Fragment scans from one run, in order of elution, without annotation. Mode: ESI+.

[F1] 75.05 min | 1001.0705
109.101:657 135.080:611 184.074:816 203.142:999 243.173:886 290.800:506 612.403:497 630.168:545 929.408:515 941.848:534

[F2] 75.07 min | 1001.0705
539.862:64 646.843:59 928.457:127 946.300:124 949.306:120 966.274:64 967.409:999 983.596:107 984.363:455 985.434:373

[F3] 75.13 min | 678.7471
301.224:106 464.651:60 548.789:124 590.819:107 618.724:61 620.840:90 634.804:79 648.947:56 660.962:999 661.846:636

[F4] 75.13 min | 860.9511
184.073:40 282.316:105 300.326:702 301.330:25 328.357:57 338.379:69 352.393:29 356.389:445 842.937:42 860.950:999

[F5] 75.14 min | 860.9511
301.370:57 591.737:32 592.991:40 595.117:42 802.902:36 815.214:53 831.084:33 842.496:251 843.302:627 844.191:999

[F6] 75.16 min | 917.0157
594.843:66 604.952:70 648.966:56 856.479:65 859.139:90 871.261:59 882.306:69 898.375:211 899.298:925 900.225:999

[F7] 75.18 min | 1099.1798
1039.296:50 1040.621:66 1041.498:62 1042.462:174 1043.378:238 1063.177:90 1064.200:117 1080.630:130 1081.496:999 1082.380:291

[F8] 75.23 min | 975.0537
201.149:37 607.035:40 607.943:42 916.272:26 923.352:20 941.347:41 957.398:67 958.311:169 959.325:999

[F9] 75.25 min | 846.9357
534.796:115 590.938:153 829.164:999 830.232:578

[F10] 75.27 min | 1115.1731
528.541:82 830.285:149 859.199:226 1069.950:88 1079.412:110 1080.428:116 1087.712:138 1097.452:999 1098.496:158 1109.017:82

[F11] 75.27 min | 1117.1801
98.036:59 173.095:57 209.998:53 375.909:67 387.763:62 426.245:56 429.145:59 610.320:60 1060.971:110 1117.168:999

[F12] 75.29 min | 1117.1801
864.030:102 865.286:167 963.277:95 995.159:93 1033.499:119 1057.556:172 1061.390:456 1082.056:205 1099.323:999 1100.263:350

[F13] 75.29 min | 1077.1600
95.086:56 123.117:72 137.132:65 140.143:59 614.533:46 615.536:93 740.134:47 1020.914:77 1059.095:89 1077.149:999

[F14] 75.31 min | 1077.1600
614.790:158 615.733:181 1000.165:178 1017.269:100 1018.135:102 1020.407:85 1021.366:273 1030.230:261 1059.372:999 1060.400:266

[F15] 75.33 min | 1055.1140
995.319:64 997.216:87 999.330:278 1009.073:53 1019.407:105 1020.456:78 1023.418:73 1036.589:99 1037.424:999 1038.483:201

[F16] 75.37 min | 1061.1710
147.971:171 178.001:163 184.073:999 235.740:253 283.279:183 380.241:163 510.899:178 540.511:202 607.643:217 806.415:166

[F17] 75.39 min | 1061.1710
1006.302:75 1025.529:91 1026.516:55 1043.415:999 1044.320:51

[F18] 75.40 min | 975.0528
606.883:20 914.832:21 940.314:46 956.312:41 957.468:141 958.313:999

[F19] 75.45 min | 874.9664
575.833:182 590.901:101 619.093:104 689.921:119 857.244:999 858.218:934

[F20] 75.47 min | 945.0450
867.177:30 884.361:30 885.242:68 887.252:44 902.280:33 910.268:53 915.194:45 926.756:306 927.541:611 928.325:999

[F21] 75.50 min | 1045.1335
933.252:68 983.976:89 989.357:80 990.442:73 992.435:165 1009.386:111 1010.428:612 1026.723:238 1027.482:999 1028.422:491

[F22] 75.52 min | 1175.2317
1063.381:90 1115.787:20 1117.314:21 1118.420:69 1119.381:999 1120.383:27 1141.068:21 1157.501:121 1158.486:36

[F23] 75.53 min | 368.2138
123.144:21 132.151:999 310.308:46 326.188:42 350.304:332 351.434:129

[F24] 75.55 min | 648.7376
647.726:115 648.406:5 648.456:6 648.507:7 648.552:6 648.737:999 648.909:6 648.954:6 649.006:6 649.054:5

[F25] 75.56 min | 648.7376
648.122:118 649.037:999

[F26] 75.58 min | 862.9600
296.331:81 297.335:57 300.326:344 301.330:229 352.394:41 356.389:168 357.392:155 843.946:60 844.949:47 862.960:999

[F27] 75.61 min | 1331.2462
666.079:126 683.024:99 892.254:93 955.242:121 1095.416:93 1273.130:109 1274.812:114 1313.852:198 1314.805:375 1315.623:999

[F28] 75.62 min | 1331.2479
665.108:280 666.048:196 667.141:210 668.316:89 694.017:79 954.148:83 1244.007:77 1312.823:140 1313.789:372 1314.653:999

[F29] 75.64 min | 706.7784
184.137:52 301.086:999 576.863:61 618.996:100 646.861:61 648.981:37 671.854:32 688.005:46 688.946:332 690.052:144

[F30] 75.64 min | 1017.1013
101.123:22 145.100:24 173.096:261 201.127:999 219.138:78 255.880:26 561.352:22 649.730:65 697.766:20 787.827:25

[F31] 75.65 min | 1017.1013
595.817:25 662.845:41 944.569:39 958.295:43 962.184:30 982.183:30 983.297:72 999.605:61 1000.335:264 1001.385:999

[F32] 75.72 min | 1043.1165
103.077:473 109.101:610 123.149:484 170.999:591 243.174:999 488.715:494 516.208:486 538.590:805 553.024:447 1025.088:674

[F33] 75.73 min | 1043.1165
538.838:93 969.447:44 983.379:66 985.405:52 990.416:92 1008.379:999 1013.588:64 1024.458:98 1025.416:579 1026.413:488

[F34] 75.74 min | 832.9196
268.300:83 272.295:270 282.316:97 296.331:224 300.326:745 328.357:262 352.393:83 356.389:264 814.911:135 832.922:999

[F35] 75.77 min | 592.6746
574.690:999

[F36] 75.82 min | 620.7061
602.775:999 603.760:508

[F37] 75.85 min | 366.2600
95.086:604 98.097:498 109.101:781 111.117:627 123.116:999 268.300:763 284.295:810 301.350:477 330.203:522 348.336:587

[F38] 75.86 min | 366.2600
254.286:68 278.288:60 279.250:66 306.314:389 307.378:115 308.357:230 324.327:124 337.280:59 348.287:999 349.382:529

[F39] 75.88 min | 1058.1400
806.172:81 981.471:80 998.097:212 1000.537:102 1002.588:120 1022.557:84 1023.455:329 1040.249:999 1041.478:931 1049.609:83

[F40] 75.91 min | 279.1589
149.078:160 205.089:999 207.194:41 222.256:23

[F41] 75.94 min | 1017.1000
662.966:21 957.182:31 958.104:23 961.379:22 981.752:21 982.443:23 998.721:60 999.553:217 1000.365:999 1001.283:43

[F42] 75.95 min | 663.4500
551.471:162 607.538:999 608.171:41 644.944:29 645.807:38

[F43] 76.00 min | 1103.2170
607.943:221 608.890:144 851.104:114 883.248:158 886.091:112 1027.474:123 1044.305:195 1045.275:159 1047.497:288 1085.382:999

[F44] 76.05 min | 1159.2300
947.457:107 991.391:194 1096.152:116 1099.430:149 1103.331:596 1115.517:102 1118.310:150 1123.883:213 1141.533:999 1142.497:233

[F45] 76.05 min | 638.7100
324.363:341 325.366:426 326.369:73 352.394:301 353.397:449 354.400:87 357.392:49 619.695:445 620.699:199 638.709:999

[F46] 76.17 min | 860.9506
272.295:8 282.315:24 296.331:50 300.326:229 328.357:18 338.378:14 352.394:28 356.389:121 842.940:39 860.951:999

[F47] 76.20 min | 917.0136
590.809:84 592.883:108 594.994:82 857.196:80 858.313:86 871.427:114 887.079:89 898.458:343 899.269:936 900.293:999

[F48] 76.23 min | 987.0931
95.085:537 97.101:886 109.101:380 111.117:999 140.142:428 300.324:937 356.386:817 667.847:346 968.053:385 969.055:914

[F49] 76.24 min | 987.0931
465.058:39 927.509:58 929.406:68 950.394:32 952.407:80 957.287:32 968.539:287 969.450:668 970.342:999 971.062:111

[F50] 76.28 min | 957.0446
897.119:154 898.035:83 899.213:98 900.376:78 915.432:82 921.659:115 922.420:124 927.092:64 939.181:999 940.267:847

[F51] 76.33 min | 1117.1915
471.575:104 978.173:128 1058.621:127 1059.946:159 1074.734:185 1082.506:135 1087.241:99 1096.249:103 1099.275:999 1100.467:145

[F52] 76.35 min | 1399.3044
887.275:72 955.041:83 1071.480:71 1147.158:89 1227.650:99 1342.871:72 1358.960:92 1382.057:276 1382.789:349 1383.657:999

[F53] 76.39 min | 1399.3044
789.552:71 824.056:66 1022.470:94 1147.332:81 1158.531:73 1226.435:85 1258.772:80 1300.685:68 1381.836:115 1382.622:999

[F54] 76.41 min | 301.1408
164.064:61 168.208:69 202.228:103 215.244:185 216.176:100 241.277:233 243.163:68 248.292:57 283.328:999 285.237:54

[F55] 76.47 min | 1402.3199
821.420:132 1261.274:113 1297.055:105 1328.862:94 1342.769:158 1344.133:104 1344.905:140 1383.856:392 1384.875:999 1385.752:408

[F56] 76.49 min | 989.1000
97.102:697 111.954:602 210.892:561 356.388:871 552.111:644 634.706:604 779.818:653 891.946:714 945.273:540 971.063:999

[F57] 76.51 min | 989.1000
591.700:46 606.707:47 662.997:47 916.378:46 929.147:135 930.225:45 970.313:222 971.381:790 972.355:999 980.329:54

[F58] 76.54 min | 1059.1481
106.920:50 173.096:55 184.073:999 185.077:82 201.127:598 334.093:49 607.648:60 755.980:49 1042.134:88 1059.147:285

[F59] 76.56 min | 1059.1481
906.313:45 958.115:44 972.099:25 974.970:41 975.668:31 986.567:29 1024.033:28 1042.163:173 1043.363:999 1044.105:91

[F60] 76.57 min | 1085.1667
184.073:999 185.077:73 263.290:35 461.055:36 520.107:38 604.254:37 647.085:39 774.297:37 874.005:58 1035.147:35

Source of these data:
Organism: Homo sapiens
Acquired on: LTQ Orbitrap Velos
Sample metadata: treatment: icMERS-CoV infection; method: lipidomics LC-MS/MS positive mode, HSS T3 column, LTQ Orbitrap Velos; material: primary human airway epithelial cells; time: 36 h
Project: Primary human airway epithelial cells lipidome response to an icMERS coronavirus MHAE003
